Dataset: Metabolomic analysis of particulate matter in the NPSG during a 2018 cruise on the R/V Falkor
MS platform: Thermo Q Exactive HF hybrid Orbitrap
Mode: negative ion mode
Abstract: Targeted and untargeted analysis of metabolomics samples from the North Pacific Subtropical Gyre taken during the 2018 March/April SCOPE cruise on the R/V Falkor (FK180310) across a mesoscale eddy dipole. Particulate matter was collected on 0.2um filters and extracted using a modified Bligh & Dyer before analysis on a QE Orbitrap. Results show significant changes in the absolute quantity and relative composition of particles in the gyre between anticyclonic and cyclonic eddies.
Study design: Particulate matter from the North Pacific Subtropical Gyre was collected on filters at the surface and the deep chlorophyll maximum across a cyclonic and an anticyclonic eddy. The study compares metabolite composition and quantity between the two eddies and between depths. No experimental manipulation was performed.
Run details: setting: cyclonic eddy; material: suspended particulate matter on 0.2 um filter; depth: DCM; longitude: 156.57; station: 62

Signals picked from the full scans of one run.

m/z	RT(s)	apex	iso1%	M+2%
378.886	9	1.1e6	-	-
60.983	10	1.1e6	-	-
61.115	10	7.3e5	-	-
212.075	11	2.8e7	11	5
86.024	13	7.2e5	-	-
80.964	16	7.0e5	-	-
60.992	18	6.0e8	-	-
62.996	18	6.6e6	-	-
60.983	20	1.1e6	-	-
107.035	21	2.0e6	-	-
180.957	22	7.0e5	-	-
60.967	28	8.1e5	-	-
106.040	32	7.1e6	5	-
107.035	32	2.4e6	-	-
132.056	32	1.3e6	-	-
109.040	32	9.9e5	-	-
145.051	32	9.5e5	-	-
130.040	32	8.0e5	-	-
118.040	32	6.9e5	-	-
60.983	33	1.1e6	-	-
107.035	43	1.6e6	-	-
60.983	44	1.2e6	-	-
106.040	47	5.3e6	6	-
100.984	52	1.8e6	-	-
61.001	52	7.9e5	-	-
60.869	53	7.3e5	-	-
60.967	55	8.7e5	-	-
61.995	58	9.0e6	-	-
107.035	59	1.7e6	-	-
132.056	59	1.0e6	-	-
100.984	61	1.8e6	-	-
61.001	61	1.2e6	-	-
60.983	62	1.0e6	-	-
106.040	63	4.8e6	6	-
60.983	67	1.1e6	-	-
61.017	75	6.9e5	-	-
60.983	76	1.1e6	-	-
156.012	78	2.6e6	-	-
106.040	81	4.9e6	-	-
83.024	81	1.3e6	-	-
132.056	81	9.0e5	-	-
60.983	92	1.1e6	-	-
199.170	93	8.8e5	16	-
76.969	95	1.1e6	-	-
83.024	96	1.7e6	-	-
109.040	96	1.1e6	-	-
212.075	97	3.2e7	10	4
60.983	98	1.2e6	-	-
171.138	98	7.4e5	-	-
157.123	100	1.7e6	14	-
60.982	102	8.9e5	-	-
143.107	104	1.2e6	-	-
74.993	107	1.0e6	-	-
60.983	114	1.0e6	-	-
115.075	120	1.6e6	-	-
107.035	120	1.4e6	-	-
277.129	122	1.7e6	-	-
60.983	122	1.0e6	-	-
289.129	123	1.0e6	13	-
203.092	124	8.1e5	-	-
60.869	124	6.8e5	-	-
161.081	126	7.9e5	-	-
91.021	128	1.5e6	-	-
205.071	128	1.0e6	10	-
60.983	136	1.0e6	-	-
173.045	136	8.2e5	-	-
132.056	137	8.8e5	-	-
74.993	138	2.0e6	-	-
91.021	141	1.9e6	-	-
61.001	144	1.2e6	-	-
60.983	147	1.0e6	-	-
60.983	152	1.1e6	-	-
109.040	159	1.0e6	-	-
129.060	162	2.4e6	-	-
60.983	169	9.9e5	-	-
114.935	175	7.1e5	-	-
60.983	176	1.0e6	-	-
106.040	177	4.7e6	5	-
215.092	180	6.8e5	-	-
60.983	182	1.2e6	-	-
94.979	187	7.3e6	-	-
337.906	187	1.6e6	-	-
339.904	187	7.9e5	-	-
114.935	189	8.1e5	-	-
60.983	191	1.1e6	-	-
60.983	194	1.0e6	-	-
114.019	198	1.2e6	-	-
115.026	200	2.1e6	-	-
61.001	200	1.0e6	-	-
106.040	211	8.0e6	5	-
107.035	211	2.3e6	-	-
132.056	211	1.7e6	-	-
109.040	211	1.5e6	-	-
145.051	211	1.1e6	-	-
91.029	211	1.0e6	-	-
60.967	225	9.5e5	-	-
136.040	228	3.1e6	5	-
65.013	228	9.1e5	-	-
91.029	228	8.9e5	-	-
82.040	228	7.1e5	-	-
106.040	229	5.7e6	-	-
107.035	229	1.5e6	-	-
132.056	229	8.6e5	-	-
60.967	233	7.5e5	-	-
106.040	240	6.6e6	-	-
83.024	240	2.3e6	-	-
107.035	240	2.0e6	-	-
109.040	240	1.5e6	-	-
92.024	240	7.7e5	-	-
82.040	240	7.5e5	-	-
65.013	240	7.0e5	-	-
179.087	243	1.3e6	-	-
74.993	244	1.3e6	-	-
60.983	245	1.1e6	-	-
71.013	248	7.6e5	-	-
60.983	253	1.2e6	-	-
106.040	258	5.2e6	-	-
132.056	258	1.1e6	-	-
61.001	263	1.2e6	-	-
60.983	266	1.0e6	-	-
61.987	267	4.2e6	-	-
248.973	270	6.2e7	2	-
106.040	270	5.3e6	-	-
107.035	270	1.9e6	-	-
132.056	270	1.0e6	-	-
560.876	270	7.2e5	-	-
213.149	270	7.1e5	-	-
61.987	278	3.1e7	-	-
146.965	278	1.8e6	-	-
60.983	278	1.1e6	-	-
126.904	285	2.9e6	-	-
60.983	285	9.7e5	-	-
60.983	290	1.0e6	-	-
114.935	290	6.8e5	-	-
61.001	292	1.1e6	-	-
106.040	294	5.9e6	6	-
107.035	294	1.7e6	-	-
109.040	294	1.4e6	-	-
132.056	294	9.8e5	-	-
91.029	294	9.6e5	-	-
61.115	299	7.7e5	-	-
60.869	299	7.4e5	-	-
60.983	301	1.1e6	-	-
106.040	302	4.5e6	-	-
107.035	302	1.3e6	-	-
109.040	302	1.1e6	-	-
126.904	305	1.2e6	-	-
60.967	305	7.8e5	-	-
89.023	307	1.5e6	-	-
60.983	309	1.1e6	-	-
91.029	316	7.1e5	-	-
60.869	319	6.9e5	-	-
106.040	320	5.8e6	6	2
107.035	320	1.8e6	5	-
83.024	320	1.7e6	-	-
109.040	320	1.1e6	-	-
132.056	320	9.2e5	-	-
60.983	322	1.0e6	-	-
61.001	328	1.1e6	-	-
60.983	331	1.0e6	-	-
128.034	339	1.1e6	-	-
128.034	344	1.5e6	7	-
259.119	348	9.3e5	-	-
132.056	356	1.0e6	-	-
124.990	360	1.8e6	-	-
106.040	361	6.0e6	-	-
107.035	361	1.9e6	-	-
109.040	361	1.2e6	-	-
122.967	362	2.4e6	-	-
100.984	362	1.9e6	-	-
228.932	362	1.3e6	-	-
162.959	362	1.2e6	-	-
80.011	362	1.0e6	-	-
60.983	363	9.6e5	-	-
126.997	364	7.5e5	-	-
60.983	368	1.1e6	-	-
126.997	368	8.1e5	-	-
124.990	370	1.8e6	-	-
126.997	372	7.7e5	-	-
60.983	387	1.0e6	-	-
106.040	388	3.4e6	-	-
106.040	394	4.8e6	7	-
74.993	394	2.6e6	-	-
107.035	394	1.5e6	-	-
132.056	394	1.0e6	-	-
60.983	395	1.0e6	-	-
60.967	399	6.9e5	-	-
150.041	401	4.6e6	6	-
173.045	401	8.0e5	-	-
153.039	403	1.1e6	-	-
60.967	413	8.9e5	-	-
61.001	421	8.7e5	-	-
61.001	422	1.2e6	-	-
205.071	423	1.0e6	-	-
78.918	423	1.7e6	-	-
140.918	428	1.1e6	-	-
60.983	429	1.1e6	-	-
106.040	433	4.2e6	-	-
132.056	433	8.2e5	-	-
180.826	442	1.9e6	-	-
303.681	445	1.6e6	-	-
61.996	445	8.7e5	-	-
78.918	447	5.8e7	-	-
262.739	447	2.8e6	13	103
260.741	447	9.4e5	-	-
80.916	448	6.9e7	-	-
266.735	448	1.2e6	-	-
305.679	448	9.5e5	-	-
61.001	449	1.1e6	-	-
60.983	452	1.1e6	-	-
61.115	453	7.9e5	-	-
60.869	453	7.5e5	-	-
142.916	455	6.9e6	-	-
140.918	455	6.2e6	-	-
132.983	455	8.3e5	-	-
60.967	456	8.6e5	-	-
107.035	457	1.6e6	-	-
109.040	457	1.2e6	-	-
132.056	457	9.8e5	-	-
301.683	459	1.4e6	-	-
75.993	459	6.9e5	-	-
182.824	461	3.8e6	-	-
184.822	461	1.8e6	-	-
90.970	462	1.5e6	-	-
106.040	463	4.8e6	-	-
83.024	463	1.5e6	-	-
107.035	463	1.4e6	-	-
91.029	463	8.2e5	-	-
74.993	466	4.4e6	-	-
61.001	466	1.1e6	-	-
60.983	476	9.0e5	-	-
218.789	484	1.6e6	-	-
197.807	486	2.1e6	-	-
195.810	486	1.5e6	-	-
199.805	486	9.2e5	-	-
60.983	486	8.1e5	-	-
220.786	489	1.3e6	-	-
94.924	490	9.0e5	-	-
216.791	490	8.0e5	-	-
134.864	490	7.1e5	-	-
197.808	491	8.3e6	-	-
195.810	491	6.5e6	-	-
199.805	491	4.0e6	-	-
160.841	491	2.6e6	-	-
162.838	491	2.6e6	-	-
92.927	491	1.9e6	-	-
132.867	491	1.1e6	-	-
174.839	493	3.3e6	-	-
172.841	493	2.0e6	-	-
176.836	495	2.0e6	10	-
131.889	497	1.8e6	-	-
197.807	498	2.7e6	-	-
195.810	498	1.9e6	-	-
98.966	498	1.4e6	-	-
162.838	498	1.3e6	-	-
160.841	498	1.1e6	-	-
199.805	498	1.1e6	-	-
92.959	502	1.4e6	-	-
129.892	504	2.1e6	-	-
94.924	511	2.9e6	-	-
197.807	511	1.7e6	-	-
195.810	511	1.2e6	-	-
162.838	511	1.2e6	-	-
160.841	511	1.2e6	-	-
199.805	511	8.0e5	-	-
131.889	517	2.7e6	-	-
92.927	526	1.2e7	-	-
94.924	526	8.2e6	-	-
160.841	526	1.9e6	-	-
162.838	526	1.8e6	-	-
197.808	526	1.7e6	-	-
96.921	526	1.3e6	-	-
195.810	526	1.3e6	-	-
78.918	542	1.7e6	-	-
142.972	554	2.7e6	-	-
140.975	554	2.6e6	-	-
195.976	554	2.4e6	-	-
87.971	554	2.2e6	-	-
193.979	554	1.8e6	-	-
89.969	554	1.5e6	-	-
197.973	554	1.2e6	-	-
144.969	555	9.2e5	-	-
70.945	556	5.4e6	-	-
72.942	556	4.3e6	-	-
74.939	556	8.5e5	-	-
61.987	560	1.4e7	-	-
146.866	562	2.0e6	-	-
144.869	564	2.0e6	-	-
160.841	564	2.0e6	-	-
162.838	564	1.9e6	-	-
197.808	564	1.2e6	-	-
195.810	564	9.6e5	-	-
155.910	570	9.3e5	-	-
130.888	571	4.6e7	11	41
128.891	571	4.1e7	12	-
134.883	571	3.3e6	6	7
126.903	572	1.4e6	-	-
114.919	572	1.2e6	9	10
157.907	572	7.3e5	10	-
110.925	573	6.2e6	14	84
162.838	573	3.3e6	-	-
160.841	573	3.3e6	-	-
197.808	573	2.7e6	-	-
195.810	573	2.1e6	-	-
199.805	573	1.2e6	-	-
224.812	575	1.8e6	26	82
222.815	575	1.1e6	27	-
168.916	575	7.7e5	-	-
170.913	575	6.8e5	19	29
96.969	576	1.2e7	1	40
92.959	578	2.7e6	15	41
132.867	579	1.0e6	-	-
150.950	579	8.0e5	-	-
124.006	583	1.2e6	-	-
132.983	584	2.0e6	-	-
76.990	585	1.0e6	-	-
92.927	588	1.3e6	-	-
74.961	588	8.7e5	-	-
94.924	588	7.7e5	-	-
100.984	588	7.1e5	-	-
60.983	590	7.8e5	-	-
106.040	593	3.0e6	-	-
140.965	593	1.2e6	-	-
107.035	593	1.0e6	-	-
100.984	593	8.8e5	-	-
180.958	593	7.5e5	-	-
92.927	593	6.8e5	-	-
109.040	594	8.3e5	-	-
61.001	601	7.2e5	-	-
255.233	603	1.8e6	-	-
100.984	603	7.6e5	-	-
353.150	604	2.2e6	-	-
61.987	605	3.2e6	-	-
100.984	611	2.9e6	-	-
140.965	611	1.8e6	-	-
80.011	611	1.8e6	-	-
61.987	612	3.0e6	-	-
60.983	613	9.0e5	-	-
165.019	613	8.6e5	12	-
205.071	615	1.8e6	-	-
60.983	617	9.5e5	-	-
132.983	620	1.9e6	-	-
106.040	624	5.3e6	-	-
61.987	624	2.7e6	-	-
107.035	624	2.2e6	-	-
132.056	624	1.4e6	-	-
109.040	624	1.2e6	-	-
75.993	624	1.1e6	-	-
145.051	624	9.7e5	-	-
91.029	624	8.2e5	-	-
283.265	627	1.0e6	-	-
132.983	632	2.1e6	-	-
173.045	632	7.4e5	-	-
60.983	636	9.2e5	-	-
94.979	636	5.2e6	-	-
351.041	638	7.1e5	-	-
61.987	640	2.0e6	-	-
61.001	641	7.5e5	-	-
100.984	646	6.8e5	-	-
146.045	649	1.6e6	-	-
317.055	649	8.7e5	-	-
161.045	649	7.5e5	-	-
132.983	650	2.0e6	-	-
76.990	650	1.2e6	-	-
60.983	657	1.1e6	-	-
76.990	657	1.1e6	-	-
346.872	659	7.6e5	-	-
353.150	661	2.1e6	-	-
132.983	666	2.0e6	-	-
60.983	674	1.1e6	-	-
106.040	675	5.2e6	-	-
132.056	675	1.3e6	8	-
107.035	676	2.2e6	-	-
109.040	676	1.4e6	-	-
91.029	676	8.1e5	-	-
145.051	676	6.9e5	-	-
76.990	680	1.3e6	-	-
132.983	682	2.2e6	-	-
248.973	687	3.1e7	2	-
140.965	687	1.4e6	-	-
100.985	687	1.2e6	-	-
80.011	687	7.0e5	-	-
121.043	689	2.4e6	6	-
117.018	692	1.2e6	-	-
132.983	695	2.1e6	-	-
60.983	695	1.0e6	-	-
74.993	696	7.9e6	-	-
147.029	702	1.6e6	-	-
148.961	705	8.8e5	-	-
132.983	709	2.0e6	-	-
60.983	709	1.0e6	-	-
107.035	714	2.0e6	-	-
60.983	717	1.0e6	-	-
61.001	724	9.2e5	-	-
76.990	726	1.3e6	-	-
60.983	726	1.1e6	-	-
132.983	729	1.9e6	-	-
90.970	733	3.4e6	-	-
109.040	734	1.4e6	-	-
103.003	734	8.8e5	-	-
